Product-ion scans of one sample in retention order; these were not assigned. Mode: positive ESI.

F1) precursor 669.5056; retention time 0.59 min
337.198 = 3.9
343.006 = 4.5
395.966 = 4.4
455.978 = 4.8
477.990 = 7.6
500.022 = 3.9
519.999 = 9.9
540.001 = 13.4
541.026 = 4.3
561.996 = 4.1
582.011 = 6.5
602.018 = 33.0
603.014 = 4.3
621.949 = 7.0
622.029 = 100.0
623.029 = 21.1
624.042 = 6.3
648.992 = 5.1

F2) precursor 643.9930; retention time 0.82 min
248.982 = 7.9
274.932 = 5.8
280.970 = 5.7
337.200 = 7.6
339.224 = 5.5
351.962 = 7.6
393.972 = 9.6
456.002 = 9.1
517.990 = 5.7
539.997 = 10.5
582.002 = 9.9
599.969 = 6.0
602.024 = 100.0
603.038 = 13.1
604.024 = 6.6
619.961 = 8.1
637.980 = 9.4
639.969 = 13.0

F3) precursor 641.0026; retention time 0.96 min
105.985 = 4.1
225.989 = 3.8
339.221 = 4.6
455.983 = 5.1
457.989 = 6.3
518.005 = 9.3
519.027 = 4.1
520.003 = 4.9
521.999 = 4.0
540.015 = 11.3
562.007 = 8.4
582.012 = 12.1
599.959 = 7.6
602.024 = 100.0
603.022 = 21.7
604.025 = 5.1
619.966 = 4.8
637.968 = 11.1

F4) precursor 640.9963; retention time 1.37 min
248.974 = 4.2
287.948 = 5.3
339.225 = 3.6
373.959 = 6.0
393.969 = 6.1
413.971 = 3.9
455.986 = 4.1
518.004 = 9.1
519.969 = 3.7
540.014 = 6.0
542.002 = 4.9
562.006 = 5.5
582.023 = 11.5
602.025 = 100.0
602.982 = 4.5
603.031 = 11.8
617.968 = 5.2
637.969 = 5.6

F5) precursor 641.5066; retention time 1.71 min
283.139 = 3.6
319.197 = 3.7
435.983 = 5.0
455.995 = 7.8
518.006 = 9.4
520.008 = 3.9
522.002 = 6.3
537.942 = 3.6
540.006 = 7.2
562.007 = 6.8
582.020 = 13.3
583.011 = 4.2
602.019 = 100.0
603.024 = 17.1
617.968 = 5.7
619.960 = 4.7
637.967 = 10.1
639.959 = 7.2

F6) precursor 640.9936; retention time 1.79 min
337.199 = 3.8
373.965 = 5.4
393.969 = 6.8
455.941 = 4.9
518.003 = 10.6
538.005 = 4.8
539.005 = 4.9
539.999 = 8.3
562.020 = 4.6
582.017 = 14.0
583.020 = 3.7
602.020 = 100.0
603.027 = 13.8
617.975 = 5.1
637.972 = 11.2
638.995 = 6.3
641.001 = 4.4

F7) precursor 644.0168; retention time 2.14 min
126.016 = 7.4
187.939 = 6.5
191.925 = 6.0
254.925 = 5.6
268.925 = 5.8
337.228 = 6.0
339.216 = 6.4
393.975 = 6.0
455.973 = 6.7
517.987 = 6.3
538.005 = 5.9
562.011 = 6.3
582.013 = 20.3
602.023 = 100.0
603.025 = 19.5
617.967 = 10.3
619.962 = 8.4
639.974 = 7.7

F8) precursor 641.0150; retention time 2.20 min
285.104 = 3.6
309.116 = 3.4
331.000 = 3.9
339.220 = 6.1
455.992 = 9.8
475.988 = 4.3
518.003 = 14.6
539.990 = 7.0
541.995 = 4.2
542.032 = 3.6
582.020 = 16.8
601.959 = 9.8
602.022 = 100.0
603.023 = 13.9
604.025 = 8.3
619.959 = 6.0
622.028 = 3.4
637.986 = 5.4

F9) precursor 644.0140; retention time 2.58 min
337.202 = 5.8
339.229 = 5.9
340.198 = 6.1
393.989 = 7.2
477.984 = 7.2
520.013 = 6.5
538.008 = 8.6
540.004 = 13.8
562.008 = 6.1
583.023 = 7.4
601.973 = 8.6
602.026 = 100.0
603.025 = 14.6
619.951 = 7.1
622.022 = 5.9
639.973 = 6.5
640.980 = 6.4
644.011 = 37.6

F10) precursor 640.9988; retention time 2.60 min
102.035 = 4.6
168.974 = 4.6
269.929 = 4.3
300.986 = 4.5
339.224 = 6.7
455.989 = 7.7
518.008 = 5.7
521.011 = 6.3
538.019 = 4.6
542.016 = 5.7
562.010 = 10.7
582.002 = 9.1
602.024 = 100.0
603.030 = 27.4
619.971 = 4.7
622.022 = 5.7
637.997 = 4.8
640.995 = 4.3

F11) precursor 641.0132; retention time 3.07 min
204.975 = 5.7
337.206 = 6.2
340.226 = 6.7
363.147 = 5.0
393.978 = 9.7
434.973 = 5.0
455.995 = 5.5
499.994 = 6.7
518.005 = 12.1
539.998 = 6.3
542.002 = 6.4
562.003 = 11.9
582.010 = 16.4
602.024 = 100.0
603.030 = 22.3
619.953 = 6.6
622.019 = 8.9
637.968 = 11.9

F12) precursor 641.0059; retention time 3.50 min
319.191 = 6.1
321.204 = 5.7
339.217 = 7.3
353.953 = 5.1
382.983 = 6.1
453.989 = 5.4
455.982 = 5.6
477.992 = 6.3
517.996 = 10.4
520.016 = 4.8
540.000 = 6.4
542.006 = 5.3
562.010 = 13.9
582.015 = 11.0
602.021 = 100.0
603.028 = 15.5
617.966 = 11.0
637.972 = 11.5

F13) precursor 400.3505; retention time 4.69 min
115.961 = 14.8
116.972 = 4.6
117.960 = 10.7
133.973 = 21.7
148.961 = 4.0
151.980 = 7.9
245.940 = 3.7
247.934 = 7.2
269.937 = 4.9
321.211 = 4.7
329.966 = 5.0
339.212 = 8.5
340.224 = 4.0
357.241 = 5.4
373.971 = 3.7
375.961 = 3.7
393.972 = 5.6
400.355 = 100.0

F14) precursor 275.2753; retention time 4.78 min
88.077 = 10.4
102.093 = 22.4
106.086 = 23.0
189.044 = 3.6
201.954 = 3.1
212.233 = 4.4
213.921 = 4.4
220.899 = 3.9
230.248 = 21.3
231.250 = 3.7
256.263 = 100.0
257.266 = 20.2
275.277 = 72.1

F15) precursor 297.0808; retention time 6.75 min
207.026 = 4.4
209.012 = 4.9
223.029 = 8.6
225.043 = 50.9
226.043 = 8.3
227.026 = 8.6
229.007 = 6.8
248.986 = 15.6
249.989 = 4.5
265.018 = 21.9
266.997 = 91.8
267.998 = 31.0
268.997 = 14.0
281.051 = 38.1
282.054 = 7.9
283.030 = 100.0
284.031 = 40.8
285.020 = 7.9

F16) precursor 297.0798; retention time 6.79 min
207.032 = 14.5
209.056 = 4.8
225.043 = 50.1
227.028 = 8.9
228.020 = 4.6
228.996 = 9.2
248.988 = 15.3
249.986 = 5.0
250.992 = 5.8
265.018 = 28.1
265.996 = 4.6
266.997 = 100.0
267.999 = 20.5
268.991 = 14.5
281.053 = 29.8
283.030 = 92.4
284.032 = 22.6
285.018 = 12.0

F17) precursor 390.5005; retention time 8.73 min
149.005 = 3.3
167.055 = 9.3
207.032 = 9.8
208.035 = 7.2
223.063 = 30.8
224.061 = 10.2
225.042 = 100.0
226.043 = 18.5
227.028 = 7.8
228.023 = 6.6
250.962 = 3.8
281.048 = 7.0
282.047 = 3.3
283.033 = 7.8
285.007 = 4.6
299.063 = 21.8
300.060 = 8.1
301.061 = 5.8

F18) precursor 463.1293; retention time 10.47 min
167.055 = 10.3
207.034 = 13.5
223.063 = 59.0
224.064 = 16.8
225.043 = 94.1
226.044 = 23.4
227.039 = 11.2
228.022 = 4.7
265.013 = 4.3
266.997 = 6.7
281.051 = 26.2
283.031 = 8.0
285.010 = 26.2
286.011 = 6.0
299.061 = 100.0
300.065 = 22.1
301.059 = 17.9
355.071 = 8.7

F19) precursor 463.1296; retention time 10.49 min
149.044 = 4.1
167.056 = 7.3
207.032 = 11.3
223.063 = 49.4
224.063 = 7.9
225.042 = 100.0
226.044 = 21.1
227.036 = 8.6
266.997 = 4.5
281.051 = 19.4
282.049 = 4.7
283.033 = 9.1
285.007 = 14.1
286.013 = 4.2
299.061 = 98.3
300.063 = 23.7
301.059 = 12.2
355.068 = 5.2

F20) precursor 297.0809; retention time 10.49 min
207.036 = 8.7
225.039 = 40.4
226.036 = 15.2
227.025 = 5.8
227.038 = 8.7
247.008 = 6.8
248.990 = 10.6
256.262 = 13.6
265.024 = 14.4
266.016 = 6.6
266.998 = 65.7
268.009 = 10.5
269.009 = 5.7
281.049 = 31.3
282.060 = 6.8
283.030 = 100.0
284.032 = 27.4
285.028 = 11.1

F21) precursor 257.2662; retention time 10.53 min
115.967 = 67.2
116.108 = 57.4
130.126 = 25.6
148.972 = 40.6
149.942 = 33.8
158.153 = 30.8
158.982 = 31.5
166.982 = 28.2
170.116 = 28.8
174.990 = 26.2
189.998 = 29.2
191.995 = 25.9
212.921 = 26.2
225.886 = 100.0
226.872 = 28.5

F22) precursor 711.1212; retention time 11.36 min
184.072 = 10.5
223.048 = 4.6
253.146 = 5.8
339.174 = 4.7
361.024 = 7.7
711.126 = 100.0

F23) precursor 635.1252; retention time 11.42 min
110.073 = 5.4
299.063 = 7.7
635.125 = 100.0

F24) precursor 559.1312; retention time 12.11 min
131.002 = 1.9
147.954 = 1.7
179.104 = 2.4
223.061 = 3.3
225.046 = 4.8
227.038 = 3.3
229.038 = 1.9
266.884 = 2.0
281.052 = 2.9
287.012 = 1.8
299.060 = 3.1
300.059 = 1.9
301.061 = 5.7
355.068 = 2.3
357.068 = 6.3
358.065 = 2.6
369.964 = 1.8
559.133 = 100.0

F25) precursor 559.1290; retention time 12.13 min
223.064 = 4.1
224.065 = 4.4
225.042 = 7.0
226.041 = 2.6
227.040 = 4.1
228.040 = 1.8
283.051 = 1.2
285.009 = 2.7
286.012 = 2.1
287.011 = 2.5
299.061 = 2.7
300.057 = 2.2
301.058 = 3.7
355.066 = 1.2
356.069 = 2.5
357.070 = 4.6
358.065 = 1.9
559.130 = 100.0

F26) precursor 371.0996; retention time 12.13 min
149.044 = 6.3
167.055 = 9.8
169.034 = 3.7
225.040 = 6.8
250.969 = 6.0
267.000 = 38.4
268.000 = 8.1
268.980 = 33.5
269.975 = 5.7
281.051 = 11.8
283.031 = 14.6
285.009 = 100.0
286.009 = 25.3
287.006 = 15.0
299.061 = 38.6
300.060 = 7.6
301.054 = 3.9
303.020 = 7.9

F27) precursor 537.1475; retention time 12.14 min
167.054 = 7.9
223.062 = 55.3
224.062 = 14.6
225.043 = 69.7
226.043 = 13.3
266.999 = 22.3
281.051 = 11.7
285.010 = 93.7
286.009 = 28.0
287.009 = 15.6
299.060 = 62.3
300.062 = 20.5
301.058 = 9.1
303.020 = 9.7
355.070 = 100.0
356.069 = 30.4
357.068 = 20.3
371.105 = 7.7

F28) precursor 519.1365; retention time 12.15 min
147.065 = 15.2
149.044 = 27.4
167.053 = 48.3
223.062 = 8.2
225.042 = 12.5
239.096 = 18.0
240.099 = 6.0
281.050 = 31.2
282.049 = 7.5
283.029 = 18.7
285.005 = 5.1
299.060 = 100.0
300.063 = 42.7
301.055 = 21.2
344.977 = 31.2
345.979 = 9.1
346.985 = 4.2
359.029 = 13.2

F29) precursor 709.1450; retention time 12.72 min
134.978 = 8.3
171.974 = 4.0
224.069 = 4.4
355.062 = 6.6
357.069 = 6.0
375.079 = 4.0
463.238 = 6.8
534.523 = 9.1
575.493 = 4.2
576.503 = 5.8
595.465 = 5.5
597.489 = 5.8
598.472 = 4.1
709.146 = 100.0

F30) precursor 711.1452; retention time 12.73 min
123.109 = 5.5
137.064 = 5.5
169.029 = 5.2
237.113 = 5.3
381.288 = 7.3
575.497 = 8.1
576.506 = 6.4
577.509 = 6.5
597.481 = 12.2
598.485 = 8.2
599.517 = 7.6
709.146 = 100.0
711.152 = 62.5

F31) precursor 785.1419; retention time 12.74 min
184.073 = 100.0
185.078 = 7.6
524.500 = 3.4
785.144 = 37.0

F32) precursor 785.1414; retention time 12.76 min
124.999 = 3.4
184.073 = 100.0
185.077 = 6.7
361.029 = 3.7
785.148 = 32.7

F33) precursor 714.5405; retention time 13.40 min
105.072 = 3.2
233.220 = 3.6
245.228 = 4.1
250.245 = 9.6
262.253 = 100.0
263.257 = 16.2
272.257 = 3.8
273.256 = 3.3
280.264 = 9.7
504.484 = 3.8
516.475 = 12.6
517.471 = 3.7
519.485 = 3.3
534.495 = 5.9

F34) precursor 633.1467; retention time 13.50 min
101.062 = 3.0
169.050 = 2.8
223.063 = 3.4
226.068 = 4.2
281.048 = 3.1
299.062 = 4.6
300.054 = 5.6
302.051 = 4.9
355.074 = 6.5
356.054 = 3.1
357.067 = 11.4
358.076 = 4.4
361.021 = 3.9
515.332 = 2.8
633.149 = 100.0

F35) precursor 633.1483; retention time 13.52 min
223.063 = 5.5
224.067 = 2.0
225.057 = 3.9
227.039 = 1.9
285.006 = 3.5
286.012 = 2.3
287.005 = 3.9
299.064 = 4.6
300.064 = 2.8
301.059 = 3.0
302.058 = 2.0
355.069 = 3.6
356.072 = 4.6
357.065 = 9.0
358.066 = 3.9
359.063 = 2.3
361.028 = 3.4
633.149 = 100.0

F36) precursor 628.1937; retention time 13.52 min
167.055 = 10.4
223.064 = 66.0
224.064 = 9.1
225.043 = 39.2
226.044 = 7.3
267.001 = 9.7
281.052 = 10.2
285.010 = 51.8
286.010 = 11.7
299.061 = 66.6
300.063 = 12.6
341.015 = 7.9
355.069 = 100.0
356.069 = 29.9
357.067 = 12.4
359.027 = 34.6
360.027 = 10.7
371.100 = 15.6

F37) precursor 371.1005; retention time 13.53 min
161.056 = 8.1
167.055 = 10.3
169.036 = 18.7
250.965 = 7.2
265.015 = 6.7
266.998 = 30.3
268.981 = 49.1
269.982 = 9.2
270.980 = 9.4
281.050 = 22.6
283.033 = 19.1
285.007 = 100.0
286.016 = 21.2
287.007 = 20.1
299.061 = 56.3
300.059 = 12.1
303.022 = 12.0
355.064 = 12.7

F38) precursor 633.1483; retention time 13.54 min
223.062 = 3.3
224.064 = 1.7
225.046 = 2.9
225.059 = 3.0
226.042 = 1.5
227.040 = 2.4
285.010 = 2.8
286.011 = 1.7
287.007 = 3.1
299.060 = 4.4
300.062 = 2.1
301.061 = 4.0
355.071 = 2.6
356.069 = 4.2
357.066 = 6.5
358.068 = 2.8
361.027 = 1.9
633.149 = 100.0

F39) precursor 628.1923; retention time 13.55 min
167.055 = 8.8
223.063 = 59.1
224.063 = 10.9
225.042 = 42.5
266.998 = 11.1
281.050 = 12.6
285.009 = 58.8
286.010 = 11.6
299.061 = 55.5
300.062 = 14.9
301.057 = 7.7
341.018 = 7.7
355.069 = 100.0
356.070 = 38.6
357.068 = 14.8
359.028 = 29.7
360.029 = 9.6
371.102 = 14.6

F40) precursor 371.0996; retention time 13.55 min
149.043 = 8.8
167.056 = 12.3
169.037 = 5.2
225.042 = 5.3
250.970 = 6.3
267.000 = 47.0
268.001 = 9.2
268.976 = 33.6
269.977 = 5.4
281.052 = 12.6
283.034 = 11.9
285.010 = 100.0
286.011 = 16.0
287.007 = 18.2
299.062 = 34.8
300.062 = 14.9
301.063 = 9.6
303.022 = 12.8

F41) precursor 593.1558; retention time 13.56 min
149.044 = 15.5
167.055 = 27.7
221.086 = 13.2
239.094 = 65.0
240.095 = 9.8
267.000 = 22.8
281.048 = 12.1
285.009 = 100.0
286.012 = 22.9
287.008 = 12.5
299.061 = 70.2
300.063 = 14.4
344.976 = 10.4
355.069 = 71.4
356.071 = 25.0
357.066 = 16.9
400.984 = 11.1
418.998 = 15.9

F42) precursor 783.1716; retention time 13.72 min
184.073 = 100.0
185.078 = 5.2
281.045 = 4.1
299.062 = 4.0
355.068 = 4.3
357.074 = 5.5
781.184 = 8.3
783.165 = 52.0

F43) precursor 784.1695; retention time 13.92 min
148.001 = 3.6
184.073 = 100.0
185.075 = 8.4
204.920 = 3.2
225.055 = 4.2
301.061 = 3.2
502.261 = 6.1
784.172 = 73.8

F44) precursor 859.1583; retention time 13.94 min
283.013 = 7.5
288.964 = 2.8
355.078 = 7.5
358.067 = 3.7
378.929 = 2.9
859.163 = 100.0

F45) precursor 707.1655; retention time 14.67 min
134.983 = 7.9
224.064 = 9.4
225.059 = 4.5
285.009 = 8.4
287.013 = 6.8
299.059 = 7.9
357.063 = 12.0
359.019 = 5.8
361.032 = 5.5
437.185 = 7.3
495.262 = 10.5
496.270 = 6.2
575.512 = 5.1
595.453 = 5.7
597.488 = 12.0
598.482 = 5.3
607.393 = 7.7
707.168 = 100.0

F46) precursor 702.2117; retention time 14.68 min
167.057 = 14.9
223.063 = 34.0
224.064 = 11.6
225.045 = 23.4
281.049 = 13.4
285.009 = 39.1
287.007 = 8.7
297.083 = 11.3
299.062 = 51.0
300.060 = 12.3
341.015 = 11.2
355.068 = 100.0
356.071 = 29.7
357.068 = 19.5
359.029 = 52.5
360.029 = 10.2
371.097 = 17.9
429.088 = 13.9

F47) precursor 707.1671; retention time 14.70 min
223.062 = 3.7
224.063 = 2.4
225.060 = 2.7
285.008 = 3.1
287.007 = 2.8
299.062 = 4.2
300.064 = 2.4
301.059 = 3.5
355.070 = 6.4
356.070 = 5.3
357.067 = 8.4
358.070 = 2.6
359.029 = 3.2
360.031 = 2.5
361.028 = 4.4
373.098 = 1.7
431.085 = 2.5
707.168 = 100.0

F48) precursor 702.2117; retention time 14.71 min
167.055 = 11.0
223.063 = 47.0
224.063 = 9.0
225.042 = 27.3
281.052 = 10.6
285.009 = 39.9
286.010 = 8.8
299.061 = 56.2
300.062 = 13.7
341.018 = 12.3
355.070 = 100.0
356.070 = 33.3
357.068 = 19.7
359.029 = 52.6
360.028 = 16.0
371.101 = 18.8
429.088 = 17.8
430.090 = 9.0

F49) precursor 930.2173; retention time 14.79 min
167.060 = 6.2
223.063 = 6.0
224.065 = 7.1
225.055 = 5.7
299.063 = 7.6
301.067 = 7.3
355.072 = 21.7
356.065 = 21.9
357.070 = 23.8
358.068 = 15.2
359.029 = 12.2
361.022 = 9.4
371.102 = 5.5
376.096 = 7.2
415.040 = 7.0
599.509 = 16.7
879.742 = 12.4
930.222 = 100.0

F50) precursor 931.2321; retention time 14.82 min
263.234 = 7.2
287.010 = 8.1
300.064 = 15.4
301.059 = 6.5
302.061 = 7.4
337.275 = 6.6
356.062 = 14.3
357.073 = 17.1
361.034 = 8.7
373.095 = 8.3
431.082 = 8.4
543.471 = 7.6
599.498 = 27.4
600.514 = 6.5
617.517 = 7.2
879.725 = 12.9
929.224 = 90.6
931.222 = 100.0

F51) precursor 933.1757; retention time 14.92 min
109.105 = 5.5
245.226 = 9.1
261.220 = 12.1
356.070 = 5.7
475.360 = 5.3
599.504 = 16.1
600.504 = 6.6
879.737 = 14.9
880.759 = 5.2
929.231 = 22.2
930.228 = 44.3
931.112 = 5.6
931.226 = 69.0
933.183 = 100.0

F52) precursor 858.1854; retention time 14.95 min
184.079 = 9.3
235.091 = 8.2
357.062 = 8.1
858.184 = 100.0

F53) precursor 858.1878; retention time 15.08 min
183.072 = 3.8
223.067 = 2.6
233.182 = 3.6
301.059 = 4.7
357.084 = 5.8
358.067 = 3.4
362.022 = 2.7
858.184 = 100.0

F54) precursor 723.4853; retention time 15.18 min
495.263 = 14.1
551.330 = 21.5
552.333 = 7.7
607.394 = 11.0
663.454 = 7.5
685.436 = 100.0
686.441 = 19.4

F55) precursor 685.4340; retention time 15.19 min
685.435 = 100.0
685.545 = 0.6

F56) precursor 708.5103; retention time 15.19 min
383.144 = 4.7
439.201 = 19.1
440.204 = 6.0
441.210 = 3.9
495.265 = 92.5
496.267 = 30.5
497.270 = 5.8
551.329 = 100.0
552.332 = 32.7
553.334 = 9.3
607.389 = 68.5
608.398 = 35.2
609.396 = 10.7
610.405 = 3.1
663.455 = 43.9
664.453 = 26.6
665.462 = 4.9
708.510 = 3.3

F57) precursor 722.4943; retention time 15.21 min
439.201 = 7.7
495.265 = 43.3
496.264 = 12.4
551.327 = 45.9
552.334 = 18.4
553.325 = 4.0
607.388 = 30.2
608.397 = 11.7
663.452 = 14.1
664.459 = 9.1
685.435 = 100.0

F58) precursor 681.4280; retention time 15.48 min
439.199 = 29.5
481.211 = 11.7
482.220 = 12.2
495.265 = 100.0
496.269 = 36.0
513.236 = 28.8
535.300 = 11.0
537.275 = 15.9
551.327 = 88.0
552.334 = 24.0
569.303 = 36.2
570.306 = 16.2
593.332 = 14.5
607.389 = 70.3
608.394 = 14.2
625.353 = 15.4
663.446 = 27.5
664.456 = 16.8

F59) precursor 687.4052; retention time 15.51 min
685.434 = 100.0

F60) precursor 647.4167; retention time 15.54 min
179.181 = 4.6
300.097 = 4.4
423.183 = 11.4
479.234 = 13.3
535.296 = 8.3
591.357 = 11.7
592.365 = 8.1
645.489 = 5.1
647.422 = 100.0

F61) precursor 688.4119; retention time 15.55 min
685.436 = 100.0
686.439 = 72.0
688.422 = 13.2

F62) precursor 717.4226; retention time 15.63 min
228.148 = 10.1
402.290 = 11.2
416.307 = 16.7
441.218 = 4.8
481.250 = 9.9
497.283 = 11.9
498.276 = 7.9
514.248 = 5.2
669.401 = 79.6
670.410 = 47.3
671.416 = 15.6
687.419 = 8.1
688.410 = 8.1
702.302 = 5.8
702.399 = 100.0
703.403 = 45.6
704.406 = 11.8
717.428 = 10.0

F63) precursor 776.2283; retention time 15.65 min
149.044 = 12.1
223.064 = 48.8
224.062 = 10.4
225.044 = 19.0
239.097 = 11.5
285.008 = 24.3
299.060 = 46.3
300.063 = 17.3
341.018 = 13.8
355.069 = 100.0
356.074 = 28.5
357.061 = 10.4
359.028 = 39.0
360.024 = 11.4
371.100 = 30.2
373.085 = 11.4
429.086 = 16.6
430.092 = 14.0

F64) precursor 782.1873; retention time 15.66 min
184.073 = 9.4
223.061 = 9.2
225.064 = 5.1
287.012 = 4.3
299.064 = 8.9
300.063 = 9.1
301.064 = 5.7
355.072 = 5.9
356.067 = 9.2
357.065 = 12.7
358.067 = 10.0
359.034 = 4.0
360.024 = 5.4
361.028 = 10.2
372.094 = 4.2
374.102 = 5.9
432.087 = 5.0
782.188 = 100.0

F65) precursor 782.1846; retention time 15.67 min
223.063 = 5.7
224.062 = 3.6
225.060 = 3.3
285.006 = 3.6
287.005 = 3.4
299.064 = 9.1
300.059 = 5.8
301.056 = 6.0
302.060 = 3.1
355.069 = 7.1
356.069 = 7.3
357.065 = 13.2
358.067 = 8.9
359.029 = 3.8
360.029 = 5.8
361.028 = 5.3
373.099 = 5.5
782.187 = 100.0

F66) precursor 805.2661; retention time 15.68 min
184.075 = 17.2
211.016 = 8.7
285.034 = 22.3
299.070 = 7.8
359.056 = 47.0
360.059 = 18.6
361.057 = 20.0
433.084 = 7.9
467.103 = 100.0
468.098 = 43.9
469.101 = 23.7
470.095 = 16.7
541.123 = 99.0
542.071 = 8.2
542.122 = 52.7
543.110 = 33.4
544.116 = 9.4
664.314 = 8.0

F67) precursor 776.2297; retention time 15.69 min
167.055 = 10.0
223.064 = 33.5
225.043 = 15.6
281.049 = 11.3
285.010 = 31.0
297.082 = 8.8
299.061 = 52.1
300.061 = 12.6
341.018 = 7.3
355.069 = 100.0
356.070 = 32.7
357.068 = 17.1
359.028 = 43.4
360.028 = 12.4
361.028 = 8.3
371.101 = 23.5
372.102 = 7.5
429.088 = 19.9

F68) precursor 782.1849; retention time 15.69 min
223.062 = 4.3
225.057 = 3.7
285.009 = 3.8
287.006 = 2.9
299.062 = 6.0
300.063 = 4.5
301.062 = 5.7
302.061 = 2.8
355.070 = 9.5
356.071 = 8.8
357.069 = 14.0
358.065 = 6.2
359.032 = 4.6
360.031 = 4.6
361.026 = 4.7
362.027 = 3.0
373.094 = 2.9
782.188 = 100.0

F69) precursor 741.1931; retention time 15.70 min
149.045 = 18.0
167.056 = 29.5
221.084 = 10.5
225.043 = 30.7
239.094 = 33.2
240.097 = 10.4
281.051 = 30.0
285.010 = 10.2
299.062 = 100.0
300.063 = 25.0
301.059 = 14.5
341.015 = 13.6
344.976 = 16.7
355.069 = 17.1
359.028 = 51.5
360.027 = 13.1
415.035 = 16.3
416.039 = 10.2

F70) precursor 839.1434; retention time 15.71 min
781.188 = 100.0
782.190 = 54.1
783.185 = 38.5
784.195 = 9.9

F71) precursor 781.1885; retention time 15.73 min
223.064 = 13.5
224.063 = 5.8
225.048 = 6.6
285.010 = 7.2
287.007 = 6.0
299.062 = 15.1
300.062 = 9.6
301.061 = 11.9
355.068 = 15.6
356.070 = 20.6
357.068 = 24.1
358.068 = 6.3
359.027 = 11.1
360.029 = 9.5
361.028 = 12.2
373.099 = 8.1
431.089 = 7.6
781.186 = 100.0

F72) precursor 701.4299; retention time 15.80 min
123.041 = 2.5
671.401 = 3.6
699.537 = 3.7
701.429 = 100.0

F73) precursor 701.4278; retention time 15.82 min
121.103 = 0.7
223.064 = 0.6
225.049 = 0.9
267.118 = 0.7
311.176 = 0.6
317.205 = 0.8
447.301 = 0.7
591.431 = 0.9
671.382 = 1.2
699.531 = 0.8
701.429 = 100.0

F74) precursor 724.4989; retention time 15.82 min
439.202 = 4.0
493.236 = 4.0
495.263 = 6.3
496.265 = 3.4
549.311 = 9.8
551.329 = 8.2
552.334 = 3.3
605.369 = 14.7
606.378 = 3.2
607.387 = 7.4
608.392 = 3.8
661.440 = 10.1
662.440 = 4.6
679.447 = 3.8
685.434 = 100.0
686.440 = 34.5
687.440 = 4.3

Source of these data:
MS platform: maXis
This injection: run type: blank
Project: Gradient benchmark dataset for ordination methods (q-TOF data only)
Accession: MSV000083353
